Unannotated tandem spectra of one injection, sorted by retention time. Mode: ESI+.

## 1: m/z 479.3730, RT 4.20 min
479.370, 1000 / 419.348, 847 / 153.056, 666 / 461.369, 359 / 165.104, 200 / 307.230, 156 / 177.101, 119 / 71.086, 75 / 235.168, 68 / 461.390, 48 / 377.278, 43

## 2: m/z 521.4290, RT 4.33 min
503.366, 1000 / 195.039, 652 / 223.064, 475 / 328.970, 346 / 299.063, 330 / 281.048, 320 / 59.063, 196 / 195.054, 178 / 461.362, 137 / 281.062, 107 / 184.072, 86

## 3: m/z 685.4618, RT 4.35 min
685.464, 1000 / 626.392, 520 / 670.342, 127 / 625.231, 122 / 195.040, 120 / 388.154, 72 / 625.273, 61 / 162.949, 31 / 626.424, 31

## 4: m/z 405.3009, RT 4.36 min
195.037, 1000 / 116.970, 412 / 149.021, 308 / 211.130, 117 / 211.151, 117 / 211.028, 117 / 71.086, 114 / 259.042, 87 / 241.001, 84 / 405.300, 81 / 134.988, 63 / 57.075, 61

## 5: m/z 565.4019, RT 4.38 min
371.053, 1000 / 195.035, 259 / 329.006, 144 / 310.999, 60 / 116.969, 46

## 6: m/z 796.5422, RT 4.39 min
796.543, 1000 / 778.540, 157 / 184.074, 101 / 737.473, 93 / 613.482, 62 / 736.340, 26 / 602.482, 16

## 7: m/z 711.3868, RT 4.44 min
711.389, 1000 / 652.414, 135 / 416.190, 54 / 528.434, 46 / 59.073, 31 / 607.070, 28 / 475.248, 25 / 475.272, 25 / 651.135, 19 / 162.946, 15 / 59.065, 13 / 653.346, 10 / 607.051, 9 / 427.021, 8

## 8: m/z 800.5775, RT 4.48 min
782.563, 1000 / 800.568, 912 / 184.073, 241

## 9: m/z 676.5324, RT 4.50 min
676.535, 1000 / 616.173, 497 / 184.073, 319 / 185.076, 139 / 186.078, 98 / 557.166, 64 / 125.000, 35 / 187.078, 29 / 338.342, 24 / 616.211, 21

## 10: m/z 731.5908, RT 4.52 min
673.530, 1000 / 414.298, 627 / 184.074, 470 / 731.592, 417 / 512.448, 364 / 714.560, 206 / 696.546, 153 / 695.381, 152 / 673.509, 100 / 671.440, 100

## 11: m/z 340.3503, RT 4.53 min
305.312, 1000 / 69.072, 317 / 270.278, 314

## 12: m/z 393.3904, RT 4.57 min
109.103, 1000 / 149.023, 421 / 267.268, 179 / 67.057, 178 / 376.261, 177 / 81.073, 170 / 109.117, 133 / 116.968, 76 / 57.074, 64 / 279.156, 41

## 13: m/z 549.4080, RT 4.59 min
549.409, 1000 / 532.406, 648 / 489.216, 199 / 265.100, 168 / 377.101, 165 / 266.111, 143 / 149.093, 129 / 432.386, 113 / 165.091, 89 / 133.100, 87 / 211.150, 69 / 428.366, 66 / 119.088, 61 / 195.033, 56 / 166.093, 51 / 405.228, 48 / 137.095, 47 / 173.138, 42 / 265.117, 39 / 432.402, 33 / 145.098, 32 / 175.148, 32

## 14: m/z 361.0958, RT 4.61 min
361.093, 1000 / 223.047, 273 / 159.084, 160 / 241.064, 147 / 240.988, 147 / 57.074, 143 / 187.111, 130 / 305.032, 110 / 229.008, 96 / 91.056, 91 / 195.036, 88 / 249.070, 50 / 165.030, 41

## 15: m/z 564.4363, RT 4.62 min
564.436, 1000 / 504.236, 67 / 240.098, 52 / 322.253, 27 / 371.053, 22 / 104.107, 15

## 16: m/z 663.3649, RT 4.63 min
663.360, 1000 / 427.016, 315 / 605.302, 250 / 184.083, 221 / 605.347, 150 / 59.068, 94 / 469.073, 44

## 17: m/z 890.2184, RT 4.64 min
890.221, 1000 / 807.137, 617 / 195.036, 611 / 863.211, 497 / 184.074, 145 / 772.561, 129 / 807.166, 97 / 134.977, 32 / 834.147, 27

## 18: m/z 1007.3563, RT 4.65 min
1007.356, 1000 / 895.230, 305 / 951.293, 181 / 479.080, 40 / 463.052, 25

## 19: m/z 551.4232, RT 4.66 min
551.420, 1000 / 175.150, 343 / 133.105, 299 / 145.102, 268 / 187.147, 242 / 119.083, 193 / 165.088, 136 / 201.162, 134 / 183.121, 128 / 277.241, 78 / 533.409, 54 / 185.127, 32 / 107.083, 24

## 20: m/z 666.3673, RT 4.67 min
621.307, 1000 / 666.365, 970 / 509.181, 123 / 565.248, 87 / 453.119, 41

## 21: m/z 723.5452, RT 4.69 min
622.312, 1000 / 621.308, 190 / 510.187, 62 / 723.542, 60 / 566.248, 48

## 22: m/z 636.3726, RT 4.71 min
621.300, 1000 / 565.209, 212 / 621.259, 56

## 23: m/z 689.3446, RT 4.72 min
689.344, 1000 / 511.189, 465 / 510.187, 312 / 455.136, 262 / 454.124, 185 / 509.179, 170 / 69.048, 156 / 223.051, 146 / 453.123, 118 / 224.056, 101 / 279.115, 73 / 398.056, 70 / 687.154, 61 / 280.117, 59 / 271.198, 48 / 399.069, 47 / 628.335, 44 / 623.335, 44 / 567.231, 42 / 567.253, 42 / 511.218, 40 / 510.224, 40

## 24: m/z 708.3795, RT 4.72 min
708.377, 1000 / 621.309, 151 / 88.079, 116 / 509.194, 42 / 565.229, 38 / 643.294, 32 / 184.072, 25 / 70.075, 15 / 451.115, 14 / 622.311, 13 / 706.141, 9

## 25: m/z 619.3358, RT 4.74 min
559.163, 1000 / 271.204, 696 / 213.158, 617

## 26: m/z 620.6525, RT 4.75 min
509.188, 1000 / 565.248, 760 / 335.179, 288 / 453.120, 280 / 279.116, 178 / 415.140, 168 / 223.053, 147 / 271.206, 136 / 560.338, 105 / 525.226, 93 / 605.291, 65 / 159.080, 64 / 499.290, 54 / 397.059, 48 / 377.089, 47 / 184.072, 44

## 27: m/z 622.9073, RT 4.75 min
510.188, 1000 / 566.251, 803 / 509.184, 399 / 454.127, 308 / 223.052, 241 / 279.115, 166 / 336.180, 153 / 453.122, 147 / 335.177, 129 / 224.056, 123 / 280.119, 121 / 565.249, 117 / 272.209, 114 / 434.159, 107 / 271.206, 76 / 433.154, 72 / 398.064, 61 / 567.249, 49 / 215.143, 47 / 397.060, 47

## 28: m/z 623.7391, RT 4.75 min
511.189, 1000 / 567.251, 697 / 510.187, 462 / 455.127, 237 / 223.053, 194 / 566.250, 176 / 224.055, 162 / 454.121, 152 / 280.118, 129 / 336.181, 119 / 279.115, 104 / 509.182, 97 / 337.182, 97 / 272.210, 92 / 434.153, 89 / 435.159, 84 / 281.121, 80 / 335.173, 74 / 271.205, 74 / 225.057, 65 / 398.060, 57 / 273.211, 56

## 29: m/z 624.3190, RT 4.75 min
624.318, 1000 / 512.192, 153 / 568.255, 132 / 511.191, 107 / 567.261, 59 / 456.131, 47 / 455.128, 38 / 510.187, 30 / 224.054, 27 / 336.184, 23 / 223.052, 23 / 225.058, 21 / 337.185, 18 / 273.212, 18 / 272.211, 17 / 454.125, 17 / 435.153, 16 / 280.115, 15 / 281.123, 14 / 338.185, 12 / 436.171, 11 / 399.063, 11

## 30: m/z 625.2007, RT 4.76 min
565.251, 1000 / 237.076, 468 / 512.185, 435 / 569.274, 306 / 568.243, 229 / 237.093, 197 / 271.214, 158 / 513.202, 145 / 337.178, 118 / 129.008, 109 / 513.181, 73 / 511.202, 72 / 336.183, 59

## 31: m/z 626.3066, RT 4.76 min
566.250, 1000 / 510.185, 321 / 569.260, 218 / 454.127, 94 / 280.126, 89 / 510.203, 86 / 335.177, 84 / 513.186, 69 / 238.087, 53 / 223.048, 45

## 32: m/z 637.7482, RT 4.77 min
621.308, 1000 / 565.249, 206 / 509.181, 200 / 335.180, 57 / 271.204, 49

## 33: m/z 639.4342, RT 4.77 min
622.312, 1000 / 510.187, 285 / 566.250, 240 / 509.184, 113 / 454.125, 76 / 336.180, 45 / 223.052, 43 / 565.247, 43 / 453.122, 43

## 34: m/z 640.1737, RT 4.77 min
622.310, 1000 / 623.315, 785 / 510.189, 336 / 454.127, 133 / 566.252, 127 / 567.259, 103 / 509.187, 96 / 223.051, 68 / 511.188, 67 / 280.118, 65 / 453.125, 60 / 336.181, 55 / 272.210, 48 / 279.117, 47 / 224.057, 42 / 271.206, 42

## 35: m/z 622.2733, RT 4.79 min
510.187, 1000 / 566.248, 840 / 509.184, 379 / 454.126, 264 / 223.052, 210 / 453.122, 175 / 565.246, 152 / 336.180, 152 / 279.114, 142 / 335.177, 126 / 280.117, 115 / 272.209, 105 / 224.055, 96 / 271.206, 84 / 434.157, 67 / 433.152, 61 / 398.063, 46 / 620.348, 45 / 397.061, 43 / 215.143, 42

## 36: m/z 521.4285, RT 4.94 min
521.431, 1000 / 59.065, 354 / 195.039, 80 / 195.094, 42 / 104.108, 20 / 237.141, 15

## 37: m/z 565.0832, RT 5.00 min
371.054, 1000 / 195.036, 278 / 329.007, 135 / 565.079, 83 / 310.997, 52 / 116.969, 45

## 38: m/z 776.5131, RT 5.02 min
776.512, 1000 / 184.073, 189 / 716.455, 30 / 774.041, 25 / 717.422, 12

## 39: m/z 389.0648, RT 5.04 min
195.036, 1000 / 116.968, 383 / 371.054, 150 / 134.980, 48 / 389.065, 42

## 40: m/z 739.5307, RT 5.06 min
739.529, 1000 / 556.473, 129 / 184.072, 93 / 185.072, 12

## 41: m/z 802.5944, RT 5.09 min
784.585, 1000 / 802.588, 549 / 184.073, 399 / 608.463, 152 / 697.528, 49

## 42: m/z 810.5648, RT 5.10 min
752.523, 1000 / 616.176, 377 / 184.073, 265 / 792.588, 60 / 750.465, 56

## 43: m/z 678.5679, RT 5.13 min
184.073, 1000 / 185.077, 299 / 186.078, 280

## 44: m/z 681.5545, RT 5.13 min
681.551, 1000 / 622.473, 442 / 621.311, 387 / 498.485, 301 / 565.253, 117 / 509.187, 105 / 639.316, 96 / 468.482, 69 / 474.468, 62 / 184.074, 41 / 279.119, 39 / 387.203, 29 / 433.155, 28 / 271.207, 24 / 331.135, 22 / 453.124, 21 / 621.365, 18

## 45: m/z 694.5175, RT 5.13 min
694.517, 1000 / 579.537, 268 / 474.468, 110 / 492.478, 106 / 664.981, 83 / 654.416, 64 / 628.399, 26 / 280.260, 18 / 448.784, 18 / 236.236, 11

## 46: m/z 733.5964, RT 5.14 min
675.544, 1000 / 184.072, 613

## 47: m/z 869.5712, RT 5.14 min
675.541, 1000 / 184.075, 281 / 869.572, 192

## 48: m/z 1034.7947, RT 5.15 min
697.521, 1000 / 1034.792, 852 / 638.459, 248 / 1031.804, 213 / 697.563, 70

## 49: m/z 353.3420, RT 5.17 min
232.983, 1000 / 293.006, 716 / 353.341, 640 / 69.073, 262 / 148.889, 224 / 146.873, 168 / 250.995, 100 / 285.281, 98 / 311.010, 80 / 195.034, 63 / 190.935, 63 / 311.175, 44

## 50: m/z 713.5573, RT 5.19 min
713.552, 1000 / 184.073, 415 / 654.425, 239 / 503.291, 35 / 444.215, 25 / 162.953, 23 / 530.432, 22 / 711.256, 19

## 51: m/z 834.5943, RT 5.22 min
834.599, 1000 / 816.585, 529 / 492.476, 413 / 184.073, 288 / 236.236, 110 / 474.465, 81 / 510.484, 74 / 654.527, 51 / 664.467, 44 / 723.538, 39 / 672.538, 32 / 776.570, 28 / 264.272, 25 / 775.466, 21

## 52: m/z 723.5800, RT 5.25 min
664.468, 1000 / 540.475, 754

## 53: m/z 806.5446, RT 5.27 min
806.557, 1000 / 184.074, 260 / 661.468, 234 / 724.544, 68 / 541.475, 28 / 665.470, 28 / 606.404, 25 / 650.437, 24 / 660.464, 23 / 222.090, 23 / 550.351, 22 / 693.472, 22 / 621.445, 19 / 537.355, 17 / 760.550, 16 / 803.995, 14 / 623.500, 13 / 706.453, 12 / 282.123, 11 / 662.459, 11

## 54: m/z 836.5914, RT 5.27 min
778.539, 1000 / 836.587, 370 / 576.508, 340 / 184.074, 192 / 575.500, 93 / 818.578, 42

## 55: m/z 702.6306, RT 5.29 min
184.074, 1000 / 185.076, 315 / 684.551, 64 / 700.333, 55 / 125.001, 47

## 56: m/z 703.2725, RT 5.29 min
184.073, 1000 / 185.077, 264 / 124.999, 63

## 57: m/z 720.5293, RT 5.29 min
720.535, 1000 / 500.486, 113 / 691.001, 109 / 518.495, 99 / 680.435, 45 / 461.792, 31 / 184.070, 23 / 262.250, 22 / 650.417, 21 / 680.402, 18 / 718.248, 15 / 86.099, 12 / 280.260, 12 / 718.302, 11 / 636.422, 10 / 518.522, 9 / 346.019, 8 / 432.254, 6 / 149.133, 5

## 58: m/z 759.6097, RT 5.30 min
701.559, 1000 / 184.073, 283 / 759.612, 112

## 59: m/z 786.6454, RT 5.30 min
786.648, 1000 / 184.073, 131 / 715.572, 50 / 728.517, 43 / 86.098, 42 / 784.197, 19 / 728.544, 11 / 715.612, 11 / 198.095, 10 / 350.156, 10 / 185.075, 9 / 198.081, 8 / 489.313, 6

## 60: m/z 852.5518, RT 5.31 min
852.546, 1000 / 575.508, 350 / 184.071, 152 / 575.486, 123 / 835.529, 103 / 669.468, 87 / 571.490, 60 / 799.529, 59 / 834.602, 36 / 723.543, 34 / 680.427, 33 / 799.591, 24

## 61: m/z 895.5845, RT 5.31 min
701.560, 1000 / 184.074, 266 / 895.589, 197

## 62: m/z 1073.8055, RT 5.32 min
723.541, 1000 / 1073.815, 810 / 664.476, 139 / 1070.817, 132 / 540.476, 61 / 721.255, 58

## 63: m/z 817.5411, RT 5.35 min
817.535, 1000 / 219.175, 192 / 195.037, 149 / 720.534, 123 / 688.396, 61 / 632.334, 58 / 576.273, 48 / 196.040, 47 / 744.455, 38 / 564.346, 31 / 184.073, 28 / 758.420, 26 / 772.532, 25 / 782.513, 24 / 526.304, 22 / 759.596, 20 / 336.193, 19 / 758.443, 17 / 622.347, 17 / 814.896, 16 / 623.349, 16 / 554.357, 15

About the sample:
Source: Homo sapiens
This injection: method: QTOF positive mode; material: plasma
Dataset: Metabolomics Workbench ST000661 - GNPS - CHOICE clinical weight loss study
